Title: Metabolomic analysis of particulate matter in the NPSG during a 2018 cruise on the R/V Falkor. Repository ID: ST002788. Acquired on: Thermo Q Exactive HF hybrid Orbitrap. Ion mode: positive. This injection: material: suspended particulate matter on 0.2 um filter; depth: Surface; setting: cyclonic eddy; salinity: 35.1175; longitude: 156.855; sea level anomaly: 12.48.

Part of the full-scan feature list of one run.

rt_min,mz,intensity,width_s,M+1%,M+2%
1.51,251.985,6.0e4,25,-,-
1.53,393.232,6.0e4,8,-,-
1.53,325.237,5.2e4,12,-,-
1.53,315.143,4.8e4,7,-,-
1.53,259.154,4.7e4,18,-,-
1.54,330.264,6.0e4,11,-,-
1.56,101.071,2.2e5,6,-,-
1.56,287.149,1.3e5,28,-,-
1.56,84.056,6.4e4,6,-,-
1.56,336.326,5.9e4,35,-,-
1.57,378.309,8.9e4,10,-,-
1.57,126.092,5.4e4,31,-,-
1.57,406.340,5.0e4,4,-,-
1.59,415.212,8.1e4,7,-,-
1.59,432.239,7.6e4,6,-,-
1.59,249.185,6.0e4,10,-,-
1.59,223.169,5.4e4,10,-,-
1.59,218.103,5.2e4,15,-,-
1.59,310.310,5.1e4,7,-,-
1.59,140.079,5.0e4,4,-,-
1.60,216.086,8.3e4,6,-,-
1.62,259.148,1.3e5,7,-,-
1.62,141.001,5.5e4,7,-,-
1.63,209.117,2.0e5,401,-,-
1.63,318.112,1.7e5,7,-,-
1.63,355.174,4.4e4,8,-,-
1.65,255.159,2.4e5,37,-,-
1.65,263.149,1.8e5,5,-,-
1.65,228.196,1.5e5,53,-,-
1.65,211.110,1.4e5,6,-,-
1.65,158.027,1.3e5,12,-,-
1.65,231.116,1.1e5,12,-,-
1.65,272.186,1.1e5,23,-,-
1.65,192.138,9.8e4,9,-,-
1.65,163.075,9.8e4,439,-,-
1.65,363.221,7.0e4,28,-,-
1.65,300.217,6.3e4,6,-,-
1.65,377.303,6.3e4,7,-,-
1.65,137.133,5.9e4,9,-,-
1.65,357.254,5.7e4,12,-,-
1.65,392.289,5.5e4,10,-,-
1.65,172.116,5.3e4,5,-,-
1.66,236.149,2.0e5,7,-,-
1.66,219.123,1.5e5,6,-,-
1.66,342.266,9.0e4,16,-,-
1.66,139.086,6.7e4,26,-,-
1.68,243.159,6.0e4,53,-,-
1.68,279.159,5.1e4,9,-,-
1.69,163.133,9.5e4,8,-,-
1.69,221.154,6.6e4,29,-,-
1.69,114.063,6.6e4,16,-,-
1.69,232.191,5.8e4,24,-,-
1.69,369.189,5.6e4,5,-,-
1.69,362.181,5.4e4,26,-,-
1.71,220.133,1.0e5,10,-,-
1.71,149.060,9.5e4,30,-,-
1.71,360.275,6.7e4,7,-,-
1.71,341.158,6.6e4,74,-,-
1.71,222.149,6.4e4,9,-,-
1.71,311.148,5.7e4,39,-,-
1.71,376.270,5.4e4,9,-,-
1.71,212.136,4.8e4,8,-,-
1.71,149.082,4.7e4,10,-,-
1.72,150.091,1.3e5,467,-,-
1.72,207.138,9.0e4,370,-,-
1.72,357.191,6.8e4,117,-,-
1.72,299.185,6.2e4,81,-,-
1.72,297.132,5.9e4,85,-,-
1.72,336.326,5.7e4,6,-,-
1.72,284.150,5.5e4,9,-,-
1.72,353.236,5.3e4,6,-,-
1.72,310.311,5.0e4,6,-,-
1.72,278.211,4.5e4,8,-,-
1.74,177.128,1.4e5,75,-,-
1.74,476.307,7.6e4,4,-,-
1.74,466.265,5.7e4,9,-,-
1.74,112.051,5.6e4,49,-,-
1.74,351.221,4.8e4,6,-,-
1.75,93.041,8.5e4,23,-,-
1.75,83.086,5.3e4,58,-,-
1.75,107.050,4.9e4,30,-,-
1.77,432.281,1.4e5,7,-,-
1.77,194.154,1.3e5,18,-,-
1.79,199.133,1.0e5,131,-,-
1.79,161.133,6.4e4,71,-,-
1.80,388.254,2.5e5,6,-,-
1.80,99.092,9.3e4,8,-,-
1.82,193.144,8.5e4,5,-,-
1.82,271.190,6.1e4,86,-,-
1.82,216.086,5.2e4,12,-,-
1.82,172.116,5.1e4,7,-,-
1.83,289.249,7.0e4,4,-,-
1.83,317.160,6.6e4,43,-,-
1.83,184.097,5.6e4,20,-,-
1.85,200.128,5.4e4,7,-,-
1.86,90.056,4.7e4,7,-,-
1.88,283.175,2.3e5,6,-,-
1.88,235.132,7.0e4,68,-,-
1.88,245.186,5.6e4,5,-,-
1.88,102.128,5.3e4,7,-,-
1.89,237.149,1.4e5,391,-,-
1.89,462.270,6.1e4,21,-,-
1.89,284.149,6.1e4,4,-,-
1.89,281.175,5.3e4,20,-,-
1.89,87.056,5.2e4,8,-,-
1.89,220.154,5.2e4,20,-,-
1.91,494.296,5.7e4,6,-,-
1.94,230.175,1.8e5,8,-,-
1.94,143.107,9.2e4,52,-,-
1.94,385.111,7.7e4,6,-,-
1.94,243.207,6.0e4,23,-,-
1.95,256.175,2.8e5,6,-,-
1.95,195.138,2.7e5,463,-,-
1.95,212.165,2.2e5,7,-,-
1.95,190.957,1.7e5,7,-,-
1.95,397.912,1.6e5,6,-,-
1.95,213.149,1.6e5,461,-,-
1.95,149.096,1.5e5,410,-,-
1.95,399.912,1.4e5,6,-,-
1.95,228.160,8.9e4,131,-,-
1.95,172.105,4.9e4,6,-,-
1.95,294.952,4.6e4,6,-,-
1.97,188.958,1.5e5,7,-,-
1.97,283.116,7.3e4,78,-,-
1.97,173.117,7.0e4,99,-,-
1.97,153.102,6.8e4,34,-,-
1.97,357.254,6.4e4,5,-,-
1.97,122.071,6.1e4,10,-,-
1.97,222.149,5.9e4,15,-,-
1.97,336.326,5.7e4,13,-,-
1.97,350.254,5.6e4,10,-,-
1.97,140.107,4.9e4,19,-,-
1.98,358.260,1.2e5,16,-,-
1.98,258.134,1.2e5,486,-,-
1.98,172.133,9.5e4,34,-,-
1.98,267.122,6.8e4,85,-,-
1.98,373.094,5.4e4,7,-,-
2.00,123.092,1.4e5,457,-,-
2.00,231.170,8.8e4,6,-,-
2.00,117.103,8.6e4,12,-,-
2.00,325.164,6.3e4,21,-,-
2.00,329.196,6.3e4,72,-,-
2.01,117.091,2.0e5,6,-,-
2.01,316.176,1.2e5,258,-,-
2.01,207.102,9.2e4,345,-,-
2.01,340.197,8.2e4,12,-,-
2.01,127.112,6.9e4,69,-,-
2.01,365.237,6.5e4,13,-,-
2.03,212.149,2.7e5,6,-,-
2.03,218.139,2.1e5,31,-,-
2.03,169.050,1.6e5,7,-,-
2.03,151.075,1.5e5,349,-,-
2.03,339.244,1.3e5,4,-,-
2.03,192.102,8.3e4,177,-,-
2.03,265.143,6.5e4,45,-,-
2.03,205.122,6.5e4,46,-,-
2.03,466.265,6.4e4,16,-,-
2.03,338.181,6.3e4,109,-,-
2.03,140.079,5.7e4,44,-,-
2.03,301.127,5.5e4,6,-,-
2.03,311.148,5.4e4,4,-,-
2.05,308.170,2.6e5,98,-,-
2.05,199.097,2.5e5,60,-,-
2.05,198.149,2.5e5,6,-,-
2.05,93.070,2.1e5,486,-,-
2.05,210.160,1.9e5,7,-,-
2.05,286.128,1.6e5,6,-,-
2.05,216.160,1.4e5,7,-,-
2.05,187.144,1.4e5,7,-,-
2.05,241.107,1.2e5,440,-,-
2.05,211.097,1.2e5,305,-,-
2.05,261.134,1.1e5,15,-,-
2.05,210.113,1.1e5,131,-,-
2.05,227.092,1.0e5,10,-,-
2.05,259.118,9.7e4,110,-,-
2.05,203.092,8.1e4,290,-,-
2.05,284.149,7.6e4,62,-,-
2.05,281.138,6.6e4,45,-,-
2.05,193.086,6.4e4,10,-,-
2.05,259.154,6.3e4,23,-,-
2.06,264.144,2.3e5,15,-,-
2.06,201.112,2.0e5,414,-,-
2.06,181.086,2.0e5,461,-,-
2.06,121.065,1.3e5,398,-,-
2.06,306.155,1.3e5,80,-,-
2.06,83.050,8.7e4,321,-,-
2.06,237.112,7.7e4,241,-,-
2.06,83.086,6.2e4,46,-,-
2.06,197.081,6.0e4,6,-,-
2.06,376.270,5.9e4,4,-,-
2.08,185.081,2.8e5,14,-,-
2.08,155.070,2.3e5,401,-,-
2.08,110.060,1.6e5,476,-,-
2.08,187.097,1.6e5,75,-,-
2.08,154.086,1.4e5,485,-,-
2.08,228.123,1.2e5,189,-,-
2.08,161.096,1.1e5,411,-,-
2.08,226.107,1.1e5,12,-,-
2.08,226.144,9.9e4,37,-,-
2.08,247.167,9.1e4,6,-,-
2.08,173.081,9.0e4,42,-,-
2.08,232.118,8.7e4,26,-,-
2.08,214.107,6.6e4,31,-,-
2.08,244.118,6.1e4,49,-,-
2.08,183.113,6.0e4,86,-,-
2.08,198.113,6.0e4,33,-,-
2.08,122.547,5.0e4,7,-,-
2.09,188.092,6.4e4,16,-,-
2.09,240.123,6.1e4,63,-,-
2.09,64.017,4.8e4,6,-,-
2.09,262.129,4.7e4,5,-,-
2.11,274.129,5.9e4,8,-,-
2.12,88.040,5.6e4,8,-,-
2.14,141.054,7.2e4,89,-,-
2.14,184.097,6.8e4,31,-,-
2.14,155.982,5.3e4,5,-,-
2.14,103.087,4.6e4,4,-,-
2.15,172.116,6.8e4,52,-,-
2.15,165.062,5.7e4,28,-,-
2.17,186.944,6.3e4,36,-,-
2.17,122.105,5.8e4,7,-,-
2.17,85.029,5.5e4,8,-,-
2.17,143.067,5.1e4,5,-,-
2.18,171.065,2.0e5,26,-,-
2.18,448.291,5.6e4,27,-,-
2.18,90.056,5.6e4,43,-,-
2.20,139.086,6.7e4,26,-,-
2.20,271.190,4.8e4,7,-,-
2.22,222.149,4.9e4,7,-,-
2.23,119.086,2.7e5,262,-,-
2.23,190.072,7.2e4,19,-,-
2.23,106.066,7.1e4,40,-,-
2.23,117.103,6.2e4,26,-,-
2.23,102.128,5.3e4,20,-,-
2.23,163.033,4.6e4,17,-,-
2.23,311.148,4.4e4,17,-,-
2.25,197.009,9.3e4,24,-,-
2.25,206.139,8.2e4,24,-,-
2.25,220.118,7.7e4,32,-,-
2.25,140.004,6.1e4,15,-,-
2.25,157.170,5.5e4,8,-,-
2.25,102.022,5.5e4,22,-,-
2.25,166.071,5.3e4,17,-,-
2.25,167.118,4.6e4,18,-,-
2.26,200.128,1.7e5,36,-,-
2.26,116.119,9.8e4,61,-,-
2.26,225.208,9.3e4,157,-,-
2.26,199.042,7.8e4,47,-,-
2.26,180.045,7.4e4,128,-,-
2.26,239.022,6.6e4,7,-,-
2.26,147.092,6.1e4,17,-,-
2.26,142.086,5.5e4,30,-,-
2.26,128.082,4.6e4,9,-,-
2.28,298.097,2.7e5,21,-,-
2.28,357.099,2.0e5,123,-,-
2.28,83.015,8.1e4,52,-,-
2.28,313.000,7.4e4,22,-,-
2.28,231.116,6.4e4,98,-,-
2.28,354.051,6.1e4,20,-,-
2.28,237.987,5.7e4,9,-,-
2.28,142.054,5.6e4,10,-,-
2.28,167.154,4.3e4,14,-,-
2.29,367.094,1.1e5,28,-,-
2.29,89.060,1.1e5,31,-,-
2.29,223.096,7.9e4,166,-,-
2.29,136.062,7.4e4,21,-,-
2.29,103.087,6.1e4,12,-,-
2.29,164.107,5.7e4,29,-,-
2.29,307.195,5.6e4,8,-,-
2.31,235.132,5.3e4,27,-,-
2.32,147.081,1.1e5,63,-,-
2.32,85.077,7.3e4,66,-,-
2.32,325.164,5.3e4,12,-,-
2.32,394.208,5.1e4,5,-,-
2.34,169.069,4.9e4,17,-,-
2.37,138.055,6.8e4,44,-,-
2.37,113.071,6.4e4,31,-,-
2.37,205.122,5.5e4,12,-,-
2.38,314.185,8.9e4,25,-,-
2.40,260.113,1.9e5,23,-,-
2.40,478.301,5.9e4,15,-,-
2.41,87.056,6.4e4,27,-,-
2.43,135.097,6.2e4,11,-,-
2.43,158.027,4.7e4,12,-,-
2.45,265.143,5.9e4,15,-,-
2.45,147.984,5.4e4,19,-,-
2.46,73.532,7.7e4,107,-,-
2.48,310.310,6.2e4,25,-,-
2.48,281.174,5.3e4,7,-,-
2.49,137.133,6.0e4,41,-,-
2.49,325.164,5.2e4,4,-,-
2.51,141.054,6.4e4,28,-,-
2.51,101.071,5.4e4,14,-,-
2.51,153.102,4.4e4,10,-,-
2.52,222.149,5.2e4,9,-,-
2.54,244.191,5.6e4,30,-,-
2.54,226.107,5.1e4,10,-,-
2.54,259.154,5.0e4,25,-,-
2.55,97.040,1.2e5,26,-,-
2.55,96.045,6.7e4,37,-,-
2.55,93.041,6.1e4,76,-,-
2.55,339.180,4.5e4,13,-,-
2.57,168.096,1.1e5,20,-,-
2.57,358.222,5.9e4,39,-,-
2.57,232.191,5.3e4,29,-,-
2.57,85.029,5.2e4,9,-,-
2.57,353.236,4.8e4,27,-,-
2.58,167.093,8.6e4,26,-,-
2.58,122.105,6.2e4,11,-,-
2.58,420.223,5.4e4,30,-,-
2.60,363.221,7.1e4,84,-,-
2.60,478.301,6.4e4,12,-,-
2.62,62.982,5.6e4,18,-,-
2.63,79.022,2.3e5,24,-,-
2.63,140.079,5.0e4,8,-,-
2.65,140.107,5.4e4,33,-,-
2.65,287.185,4.7e4,7,-,-
2.66,294.952,5.7e4,25,-,-
2.66,374.254,5.7e4,21,-,-
2.66,110.105,5.5e4,25,-,-
2.66,71.050,5.5e4,53,-,-
2.66,236.149,5.2e4,29,-,-
2.66,448.291,4.8e4,4,-,-
2.66,193.086,4.7e4,24,-,-
2.68,253.108,1.1e5,18,-,-
2.68,142.123,8.7e4,77,-,-
2.68,148.097,4.9e4,11,-,-
2.68,332.243,4.9e4,8,-,-
2.69,235.098,7.7e4,18,-,-
2.69,258.170,6.5e4,42,-,-
2.69,251.985,6.3e4,50,-,-
2.69,166.061,5.7e4,6,-,-
2.69,157.170,5.3e4,8,-,-
2.69,235.132,5.1e4,17,-,-
2.69,248.186,5.1e4,28,-,-
2.69,466.265,5.1e4,19,-,-
2.71,234.077,6.3e4,61,-,-
2.71,394.207,5.5e4,16,-,-
2.71,343.212,4.7e4,7,-,-
2.72,131.075,9.1e4,19,-,-
2.72,406.208,5.6e4,44,-,-
2.72,354.051,5.6e4,6,-,-
2.72,323.187,5.3e4,15,-,-
2.72,351.221,5.0e4,18,-,-
2.72,126.041,4.8e4,6,-,-
2.74,165.062,5.6e4,6,-,-
2.74,311.148,5.2e4,39,-,-
2.74,243.207,5.2e4,8,-,-
2.75,198.113,4.8e4,13,-,-
2.77,84.064,1.0e5,374,-,-
2.77,240.142,5.3e4,8,-,-
2.79,124.112,6.6e4,37,-,-
2.79,147.984,6.0e4,35,-,-
2.79,359.207,5.6e4,5,-,-
2.80,244.118,5.1e4,11,-,-
2.83,188.128,2.4e5,431,-,-
2.83,227.092,6.3e4,22,-,-
2.83,64.017,4.4e4,8,-,-
2.85,265.143,6.4e4,10,-,-
2.85,137.107,4.2e4,6,-,-
2.88,256.155,4.3e4,11,-,-
2.89,379.216,4.8e4,16,-,-
2.91,466.302,4.3e4,8,-,-
2.92,197.009,5.5e4,16,-,-
2.92,214.107,5.3e4,12,-,-
2.92,157.170,4.7e4,7,-,-
2.92,117.103,4.6e4,16,-,-
2.92,223.169,4.1e4,7,-,-
2.94,394.207,6.2e4,6,-,-
2.94,208.133,6.1e4,27,-,-
2.94,248.186,5.1e4,9,-,-
2.94,212.136,5.0e4,18,-,-
2.94,330.228,4.2e4,10,-,-
2.95,313.045,5.4e4,24,-,-
2.95,142.086,5.0e4,8,-,-
2.95,288.144,4.9e4,11,-,-
2.97,87.056,6.4e4,28,-,-
2.97,152.057,5.8e4,18,-,-
2.97,62.982,5.4e4,13,-,-
2.97,83.086,4.9e4,5,-,-
2.97,64.017,4.8e4,13,-,-
2.98,97.102,5.2e4,8,-,-
2.98,167.154,4.8e4,9,-,-
3.00,452.249,5.8e4,38,-,-
3.00,85.029,5.1e4,17,-,-
3.01,281.138,6.2e4,37,-,-
3.01,165.062,6.2e4,17,-,-
3.01,149.060,6.1e4,24,-,-
3.01,307.195,5.5e4,18,-,-
3.01,237.160,5.3e4,7,-,-
3.01,353.236,4.4e4,7,-,-
3.03,351.220,4.9e4,11,-,-
3.03,105.045,4.9e4,13,-,-
3.04,237.911,6.2e4,9,-,-
3.04,281.175,5.7e4,32,-,-
3.04,258.170,5.5e4,8,-,-
3.04,476.286,5.1e4,25,-,-
3.06,235.913,2.3e5,44,-,-
3.06,128.071,1.1e5,84,-,-
3.06,494.296,6.8e4,27,-,-
